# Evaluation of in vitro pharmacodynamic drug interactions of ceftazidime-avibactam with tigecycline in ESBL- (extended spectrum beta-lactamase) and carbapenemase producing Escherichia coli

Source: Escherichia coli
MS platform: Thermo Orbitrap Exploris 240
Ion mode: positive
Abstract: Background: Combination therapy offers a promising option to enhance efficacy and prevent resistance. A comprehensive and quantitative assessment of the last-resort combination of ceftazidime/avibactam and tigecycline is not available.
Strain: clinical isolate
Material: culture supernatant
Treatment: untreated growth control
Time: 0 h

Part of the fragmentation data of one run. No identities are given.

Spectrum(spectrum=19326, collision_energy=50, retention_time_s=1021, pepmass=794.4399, msms=[(85.5623,10),(152.7816,10),(166.7490,10),(173.0810,11),(228.3838,15),(228.4092,100),(623.5634,13),(790.9647,12)])

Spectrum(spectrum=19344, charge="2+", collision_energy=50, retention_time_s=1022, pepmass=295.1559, msms=[(67.0534,55),(99.4510,60),(104.3433,60),(118.3780,53),(130.4583,79),(136.0748,66),(136.8264,63),(228.2294,63),(228.3908,74),(228.4020,100),(390.6366,67)])

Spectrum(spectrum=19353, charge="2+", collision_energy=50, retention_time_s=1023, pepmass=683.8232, msms=[(143.0814,21),(143.1176,21),(144.4678,15),(171.0759,17),(200.7654,13),(228.4176,100),(485.7479,44),(517.7402,32),(717.4025,15)])

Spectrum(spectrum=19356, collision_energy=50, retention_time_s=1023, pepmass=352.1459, msms=[(70.0648,53),(112.3641,29),(228.4005,75),(228.4327,100),(280.1638,35),(315.8068,28)])

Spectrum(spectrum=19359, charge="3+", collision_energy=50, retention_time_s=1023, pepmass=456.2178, msms=[(168.5491,16),(173.8752,12),(226.1570,12),(228.4176,100),(232.1307,16),(874.5767,13)])

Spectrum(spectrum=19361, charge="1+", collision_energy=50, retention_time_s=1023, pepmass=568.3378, msms=[(99.2406,28),(228.4164,100),(261.2067,27),(559.8530,30)])

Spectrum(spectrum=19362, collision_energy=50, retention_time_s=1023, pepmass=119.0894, msms=[(50.6725,16),(53.8752,18),(55.5903,18),(56.0573,21),(64.1694,17),(72.0806,24),(73.0839,100)])

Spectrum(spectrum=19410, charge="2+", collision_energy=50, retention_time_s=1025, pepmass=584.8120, msms=[(218.5290,15),(228.3967,27),(228.4277,100),(777.0560,18)])

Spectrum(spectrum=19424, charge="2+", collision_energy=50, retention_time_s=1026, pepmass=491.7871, msms=[(110.0714,100),(167.0938,20),(170.1212,23),(197.1285,47),(228.4044,66),(355.2224,37),(369.2186,31),(601.2971,25)])

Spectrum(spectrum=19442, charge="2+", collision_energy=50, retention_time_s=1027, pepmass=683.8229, msms=[(143.1179,35),(171.0758,23),(228.4010,72),(228.4329,100),(378.8356,23),(482.0596,22),(485.1974,23),(637.5693,23)])

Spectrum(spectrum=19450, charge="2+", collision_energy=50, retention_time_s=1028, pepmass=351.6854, msms=[(120.1100,61),(228.4009,100),(228.4370,86),(256.8582,55),(397.7290,49),(460.5590,56)])

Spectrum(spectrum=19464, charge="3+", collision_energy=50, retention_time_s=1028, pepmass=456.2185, msms=[(177.8583,54),(228.4030,100),(228.4319,100),(329.7469,52),(368.6008,47),(400.6664,53),(986.1353,49),(1233.8832,53)])

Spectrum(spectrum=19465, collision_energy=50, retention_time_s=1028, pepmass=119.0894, msms=[(72.0807,37),(73.0840,100),(74.0604,22),(103.0541,25)])

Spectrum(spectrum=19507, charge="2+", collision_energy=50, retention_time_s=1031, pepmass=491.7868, msms=[(107.5272,21),(110.0713,52),(131.1247,19),(197.1290,37),(228.4182,100),(350.1868,21),(369.2198,36),(411.7664,56),(436.5904,21),(729.3416,21),(945.4392,19)])

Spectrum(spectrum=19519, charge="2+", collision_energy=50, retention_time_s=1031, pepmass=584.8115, msms=[(124.8770,23),(228.4173,100),(228.4383,29),(337.1587,27),(362.8103,21),(410.8476,22),(467.1442,22),(584.8142,32)])

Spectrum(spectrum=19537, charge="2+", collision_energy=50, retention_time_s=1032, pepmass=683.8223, msms=[(228.4037,100),(228.4332,63),(446.5191,35),(476.2645,34),(505.9825,36),(622.2755,32)])

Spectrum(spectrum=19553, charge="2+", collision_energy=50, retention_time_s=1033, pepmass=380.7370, msms=[(84.0808,100),(103.0583,24),(129.1021,44),(184.2156,25),(199.5136,21),(228.4065,97),(228.4391,49),(486.2646,23)])

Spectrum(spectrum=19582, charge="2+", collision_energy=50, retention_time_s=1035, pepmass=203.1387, msms=[(55.3234,17),(58.0647,20),(61.4669,16),(72.1755,18),(84.0808,59),(86.0963,100),(112.1119,25),(129.1378,17),(132.1021,24),(228.4030,48),(228.4332,54),(300.9134,18),(376.7521,18)])

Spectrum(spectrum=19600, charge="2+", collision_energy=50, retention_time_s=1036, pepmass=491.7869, msms=[(110.0711,70),(134.6321,29),(197.1296,44),(228.4012,100),(228.4340,84),(355.2204,37),(369.2198,34),(536.7892,32),(849.8299,32)])

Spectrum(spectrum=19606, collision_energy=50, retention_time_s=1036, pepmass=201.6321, msms=[(60.0556,26),(70.0651,100),(97.0235,12),(116.0710,10)])

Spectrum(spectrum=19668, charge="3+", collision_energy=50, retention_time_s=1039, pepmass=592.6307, msms=[(228.4001,77),(228.4327,100),(380.0949,15),(381.6897,17),(918.6809,19)])

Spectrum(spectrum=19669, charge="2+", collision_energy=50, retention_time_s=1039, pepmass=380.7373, msms=[(84.0808,48),(88.4692,13),(139.6273,12),(148.1220,13),(192.1716,15),(228.3971,35),(228.4287,100),(338.5257,13),(373.6744,11),(677.4818,13),(702.7952,13)])

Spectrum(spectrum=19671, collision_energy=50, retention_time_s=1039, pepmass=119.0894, msms=[(49.0483,19),(72.0808,29),(73.0838,100),(84.9896,19)])

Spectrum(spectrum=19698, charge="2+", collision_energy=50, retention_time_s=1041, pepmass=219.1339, msms=[(56.0492,15),(57.4428,14),(60.0444,70),(66.8790,12),(69.0980,15),(72.0806,64),(74.0600,100),(84.0808,59),(85.7474,14),(86.0965,70),(90.0009,12),(118.0861,16),(132.1015,16),(173.1284,18),(228.4307,39)])

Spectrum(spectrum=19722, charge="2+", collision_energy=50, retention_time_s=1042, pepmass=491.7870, msms=[(107.3321,13),(168.0804,11),(228.4118,100),(231.4883,12),(324.9041,13),(397.8984,12),(425.1895,13)])

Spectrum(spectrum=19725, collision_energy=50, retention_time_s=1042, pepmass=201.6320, msms=[(70.0651,100),(70.0996,38),(77.7302,36),(99.4991,43),(115.9468,38),(117.1828,33)])

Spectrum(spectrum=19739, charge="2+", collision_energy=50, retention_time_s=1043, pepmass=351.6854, msms=[(86.0601,33),(92.0950,12),(112.0865,12),(130.3770,12),(132.2135,11),(132.5459,12),(146.8414,12),(147.3678,11),(228.4177,100),(313.6637,13)])

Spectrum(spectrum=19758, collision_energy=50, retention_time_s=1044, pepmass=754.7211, msms=[(86.0593,76),(528.9073,72),(695.6736,84),(750.0939,100)])

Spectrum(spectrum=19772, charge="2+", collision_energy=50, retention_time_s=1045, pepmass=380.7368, msms=[(84.0807,100),(129.1024,31),(199.7892,23),(200.5270,24),(228.4135,75),(457.3939,25),(605.5004,26),(654.0146,27)])

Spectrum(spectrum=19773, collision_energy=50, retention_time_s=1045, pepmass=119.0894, msms=[(56.0495,25),(73.0840,100),(91.0543,19)])

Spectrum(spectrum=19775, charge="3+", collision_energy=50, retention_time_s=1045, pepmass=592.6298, msms=[(197.8105,5),(209.4817,6),(209.9165,6),(228.4173,100),(337.9073,6),(365.2549,6),(378.0642,5),(418.8945,7),(559.6199,5),(667.3260,11),(1066.7061,6),(1609.4307,6),(1702.7567,6)])

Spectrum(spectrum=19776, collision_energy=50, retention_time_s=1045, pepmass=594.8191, msms=[(70.0650,26),(84.0808,100),(107.1414,22),(129.1026,38)])

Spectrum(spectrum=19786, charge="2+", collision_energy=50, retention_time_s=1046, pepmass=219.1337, msms=[(56.0494,7),(60.0444,8),(61.0202,3),(72.0806,6),(74.0601,10),(83.9663,3),(84.0806,100),(86.0965,12),(91.0546,3),(94.5843,3),(129.1018,8),(136.0756,13),(162.2321,3),(165.0547,4),(228.4012,6),(228.4300,9),(278.6042,3),(417.9359,3)])

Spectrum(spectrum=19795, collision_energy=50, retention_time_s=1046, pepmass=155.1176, msms=[(48.9355,28),(84.0808,70),(86.0965,100),(110.0715,39),(155.1193,53)])

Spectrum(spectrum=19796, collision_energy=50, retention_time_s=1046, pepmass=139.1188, msms=[(70.0648,58),(85.0766,45),(92.1104,100)])

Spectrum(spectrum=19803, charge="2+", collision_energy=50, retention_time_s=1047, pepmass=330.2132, msms=[(70.0652,42),(84.0806,100),(86.2871,9),(112.0871,14),(119.6466,11),(126.3571,12),(129.1021,16),(130.0867,14),(191.8047,11),(225.1696,11),(228.4087,28),(244.0602,11),(266.3006,9),(342.0632,10)])

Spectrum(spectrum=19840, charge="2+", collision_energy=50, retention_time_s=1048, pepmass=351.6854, msms=[(86.0601,100),(112.0873,54),(122.1420,54),(666.6039,44)])

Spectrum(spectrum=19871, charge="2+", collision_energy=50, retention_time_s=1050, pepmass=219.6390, msms=[(52.4296,4),(56.0493,6),(57.4531,2),(60.0444,8),(63.9896,3),(67.0540,3),(72.0808,5),(74.0601,11),(84.0807,100),(86.0965,10),(91.0546,5),(119.0491,4),(129.1020,6),(136.0755,14),(161.4541,3),(173.1298,3),(228.4062,16),(401.3417,3)])

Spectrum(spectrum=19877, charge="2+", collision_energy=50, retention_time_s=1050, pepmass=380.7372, msms=[(81.4431,20),(84.0752,20),(84.0805,100),(124.0767,19),(129.1030,26),(228.4062,82),(356.8955,21)])

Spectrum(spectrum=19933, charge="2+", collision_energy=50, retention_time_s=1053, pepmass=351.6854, msms=[(74.2997,10),(79.4453,11),(95.4258,10),(140.2200,10),(208.1764,10),(217.1325,9),(227.9921,11),(228.3954,28),(228.4274,100),(303.6859,11)])
